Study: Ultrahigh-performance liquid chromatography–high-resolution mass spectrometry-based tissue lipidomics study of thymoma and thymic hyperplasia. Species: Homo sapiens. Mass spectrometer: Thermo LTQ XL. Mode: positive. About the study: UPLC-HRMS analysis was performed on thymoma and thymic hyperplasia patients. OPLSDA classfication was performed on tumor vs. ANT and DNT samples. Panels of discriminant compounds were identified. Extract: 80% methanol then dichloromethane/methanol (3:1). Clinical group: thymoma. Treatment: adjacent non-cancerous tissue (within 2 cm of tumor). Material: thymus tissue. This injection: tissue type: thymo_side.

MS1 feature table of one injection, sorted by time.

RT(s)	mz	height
10	117.138	7.1e4
14	174.160	8.8e4
20	102.125	6.3e3
24	117.138	7.1e4
24	123.055	5.1e4
25	116.143	4.1e4
27	384.346	4.8e4
27	116.070	3.7e4
30	118.083	2.0e4
30	522.200	1.3e4
31	218.138	8.0e4
31	229.154	5.0e4
31	358.199	3.4e4
31	412.207	2.3e4
31	106.085	1.8e4
31	118.088	1.8e4
31	160.133	1.6e4
31	248.148	1.3e4
31	388.252	1.2e4
31	527.156	6.3e3
32	317.240	4.2e4
32	292.180	4.1e4
32	352.896	3.7e4
32	105.103	3.7e4
32	136.047	3.6e4
32	140.068	3.5e4
32	154.058	3.5e4
32	169.985	3.5e4
32	172.094	3.3e4
32	203.150	3.3e4
32	166.122	3.2e4
32	430.917	2.9e4
32	362.924	2.6e4
32	156.042	2.5e4
32	261.130	2.4e4
32	146.092	2.4e4
32	241.154	2.4e4
32	173.078	2.2e4
32	118.122	1.8e4
32	216.922	1.8e4
32	344.226	1.7e4
32	246.169	1.5e4
32	212.118	1.5e4
32	133.071	1.3e4
32	305.156	1.3e4
32	349.182	1.3e4
32	284.909	1.2e4
32	314.099	1.2e4
32	564.254	1.2e4
32	588.250	1.2e4
32	191.040	1.0e4
32	520.329	1.0e4
32	300.201	9.3e3
32	121.974	8.5e3
32	386.155	8.5e3
32	437.233	8.0e3
33	310.912	7.3e4
33	306.263	6.6e4
33	430.911	5.8e4
33	148.003	4.6e4
33	446.885	4.3e4
33	217.104	3.1e4
33	176.936	2.9e4
33	152.022	2.8e4
33	216.063	2.4e4
33	368.870	2.4e4
33	378.898	2.0e4
33	172.133	1.9e4
33	462.859	1.7e4
33	331.273	1.6e4
33	542.269	1.6e4
33	321.130	1.4e4
33	342.130	1.2e4
33	570.239	1.2e4
33	122.081	1.1e4
33	169.058	1.1e4
33	592.322	1.1e4
33	227.111	1.0e4
33	188.127	1.0e4
33	300.883	9.5e3
33	476.303	9.1e3
33	280.091	8.7e3
33	590.305	8.7e3
33	129.065	8.1e3
33	604.247	6.9e3
33	176.127	6.7e3
33	582.861	6.6e3
33	143.081	6.6e3
34	120.065	6.8e4
34	226.951	5.1e4
34	516.329	4.9e4
34	334.294	4.8e4
34	340.156	4.4e4
34	235.180	4.3e4
34	273.167	4.3e4
34	548.259	3.9e4
34	106.049	3.7e4
34	143.048	3.7e4
34	370.161	3.7e4
34	150.058	3.6e4
34	133.096	3.4e4
34	326.886	3.1e4
34	242.925	2.7e4
34	169.076	2.4e4
34	268.180	2.3e4
34	528.290	2.3e4
34	288.253	2.1e4
34	570.337	1.9e4
34	157.170	1.9e4
34	541.211	1.8e4
34	133.060	1.7e4
34	624.272	1.7e4
34	112.895	1.7e4
34	165.102	1.7e4
34	331.208	1.7e4
34	439.189	1.5e4
34	186.148	1.4e4
34	568.284	1.4e4
34	580.248	1.3e4
34	556.262	1.2e4
34	258.899	1.2e4
34	170.032	1.1e4
34	232.896	1.1e4
34	466.218	8.9e3
34	215.125	8.2e3
34	174.185	8.1e3
35	258.110	8.8e4
35	490.277	4.9e4
35	182.081	3.9e4
35	566.269	3.4e4
35	568.321	2.9e4
35	550.274	2.7e4
35	139.049	2.5e4
35	552.290	1.9e4
35	598.259	1.9e4
35	445.246	1.9e4
35	476.261	1.9e4
35	105.041	1.8e4
35	584.279	1.6e4
35	794.604	1.6e4
35	524.258	1.5e4
35	205.097	1.5e4
35	572.257	1.3e4
35	584.315	1.1e4
35	618.251	9.6e3
35	966.014	8.7e3
35	244.191	7.4e3
35	241.506	6.5e3
36	510.280	6.8e4
36	526.275	4.8e4
36	175.118	4.4e4
36	228.195	3.4e4
36	550.311	3.3e4
36	188.175	2.8e4
36	532.264	2.4e4
36	122.924	2.1e4
36	260.258	1.8e4
36	528.267	1.5e4
36	586.333	1.3e4
36	287.243	1.2e4
36	666.319	1.1e4
36	566.305	9.6e3
37	387.179	8.8e4
37	552.326	7.2e4
37	147.112	5.2e4
37	196.762	4.7e4
37	508.264	4.2e4
37	542.290	2.3e4
37	340.281	1.8e4
37	582.264	1.5e4
37	570.255	1.5e4
37	535.283	1.3e4
37	530.247	1.1e4
37	514.253	1.1e4
37	530.269	1.0e4
37	474.259	1.0e4
38	534.316	5.6e4
38	384.307	3.9e4
38	460.255	3.3e4
38	274.327	3.2e4
38	870.366	2.8e4
38	198.647	2.1e4
38	318.291	2.1e4
38	245.129	1.6e4
38	346.305	1.4e4
38	428.333	1.4e4
38	274.856	1.3e4
38	558.316	1.2e4
38	574.310	1.1e4
38	198.660	1.0e4
39	275.270	7.7e4
39	516.269	4.3e4
39	660.444	3.9e4
39	433.251	2.9e4
39	534.323	2.4e4
39	108.060	2.2e4
39	406.351	2.1e4
39	489.301	2.1e4
39	524.273	1.8e4
39	754.481	1.6e4
39	527.291	1.5e4
39	241.512	1.4e4
39	391.351	1.2e4
39	556.240	1.1e4
39	461.289	1.0e4
39	1142.260	7.8e3
39	851.394	7.7e4
39	283.741	4.6e4
39	534.280	4.1e4
39	198.649	3.4e4
39	540.267	3.4e4
39	437.199	3.3e4
39	794.588	2.7e4
39	542.284	2.7e4
39	618.264	2.2e4
39	483.246	2.2e4
39	156.076	2.2e4
39	214.253	2.1e4
39	274.710	2.0e4
39	275.255	1.8e4
39	198.641	1.3e4
39	562.312	1.3e4
39	198.645	1.3e4
39	256.257	1.1e4
39	576.325	1.1e4
39	115.068	9.5e3
39	196.843	9.3e3
39	755.212	9.3e3
39	274.934	8.9e3
39	524.454	8.8e3
40	555.523	5.9e4
40	432.216	2.5e4
40	432.205	2.0e4
40	478.319	1.9e4
40	437.173	1.7e4
40	275.598	1.1e4
40	196.683	9.8e3
40	272.960	9.2e3
41	494.285	7.7e4
41	286.310	7.4e4
41	432.222	6.8e4
41	560.332	6.2e4
41	273.493	3.2e4
41	244.263	2.6e4
41	614.440	1.7e4
41	554.527	1.7e4
41	512.295	1.5e4
41	648.272	1.4e4
41	538.347	1.3e4
41	486.282	1.3e4
41	170.066	1.0e4
42	488.298	8.2e4
42	196.763	5.6e4
42	200.237	5.2e4
42	237.091	4.8e4
42	316.284	4.2e4
42	145.169	2.9e4
42	186.221	2.5e4
42	718.501	2.3e4
42	686.459	2.0e4
42	343.294	1.6e4
42	496.301	1.5e4
42	474.282	1.5e4
42	460.240	1.4e4
42	429.361	1.2e4
42	618.278	1.1e4
42	460.243	1.1e4
42	554.344	9.2e3
42	212.149	9.1e3
42	315.450	8.3e3
43	288.289	6.1e4
43	460.281	3.5e4
43	546.316	3.0e4
43	256.264	2.9e4
43	530.230	1.4e4
43	439.189	1.4e4
43	314.268	7.3e3
44	294.242	3.2e4
44	117.138	3.2e4
44	294.206	2.7e4
44	278.247	2.0e4
44	716.515	1.2e4
44	676.230	1.1e4
44	708.282	7.8e3
44	370.294	7.4e3
45	112.086	7.8e4
45	280.248	6.7e4
45	664.158	2.8e4
45	174.160	2.7e4
45	716.505	1.6e4
45	614.178	1.6e4
45	147.076	1.2e4
45	311.013	1.1e4
45	111.091	1.0e4
45	263.222	9.8e3
45	339.300	9.5e3
45	172.133	8.1e3
45	115.122	6.5e3
46	137.045	6.5e4
46	678.210	4.2e4
46	619.160	3.5e4
46	646.148	1.4e4
46	632.168	1.3e4
46	103.122	1.3e4
46	314.341	1.2e4
46	631.160	1.2e4
46	320.255	1.1e4
46	570.279	1.1e4
46	706.206	9.6e3
46	186.043	7.9e3
46	168.123	7.2e3
47	343.331	8.2e4
47	638.328	7.9e4
47	280.263	7.4e4
47	177.033	3.4e4
47	318.240	2.5e4
47	334.213	2.3e4
47	324.216	2.2e4
47	317.114	2.0e4
47	532.381	1.9e4
47	315.300	1.8e4
47	498.256	1.5e4
47	576.407	1.1e4
47	484.382	9.8e3
47	336.229	9.7e3
47	569.522	9.3e3
47	528.409	8.1e3
48	546.280	5.6e4
48	488.357	3.5e4
48	196.755	1.9e4
48	465.343	1.4e4
48	205.086	1.4e4
48	322.273	1.2e4
48	295.227	1.2e4
48	654.129	1.1e4
48	298.180	1.1e4
48	265.170	1.0e4
48	316.320	1.0e4
48	392.286	8.3e3
48	627.159	7.3e3
48	566.319	5.9e4
48	444.331	5.4e4
48	400.305	4.2e4
48	548.271	3.2e4
48	389.110	1.8e4
48	398.325	1.1e4
48	449.285	9.4e3
48	406.136	8.0e3
49	582.292	2.9e4
49	502.344	2.9e4
49	356.278	2.6e4
49	995.608	2.5e4
49	424.341	2.3e4
49	465.260	1.4e4
49	1043.602	1.2e4
49	799.324	1.2e4
49	1019.607	1.1e4
49	136.086	1.0e4
49	440.356	8.7e3
50	298.274	6.8e4
50	521.357	6.3e4
50	521.323	5.5e4
50	130.086	3.7e4
50	111.510	3.6e4
50	503.324	2.4e4
50	528.321	2.0e4
50	361.272	1.7e4
50	184.069	1.6e4
50	418.388	1.5e4
50	1087.668	1.5e4
50	953.557	1.5e4
50	127.800	1.4e4
50	971.608	1.4e4
50	125.825	9.0e3
51	130.086	4.1e4
51	198.648	3.8e4
51	125.574	3.0e4
51	548.332	2.2e4
51	934.542	2.1e4
51	572.254	2.1e4
51	590.424	1.8e4
51	546.396	1.7e4
51	977.558	1.7e4
51	484.278	1.7e4
51	1001.556	1.7e4
51	540.246	1.7e4
51	526.326	1.6e4
51	308.279	1.3e4
51	520.854	1.1e4
51	315.456	1.0e4
52	324.289	7.6e4
52	196.761	5.0e4
52	110.849	4.0e4
52	284.331	3.7e4
52	337.273	3.2e4
52	1000.629	2.8e4
52	545.355	2.3e4
52	849.665	2.1e4
52	516.247	1.9e4
52	618.290	1.8e4
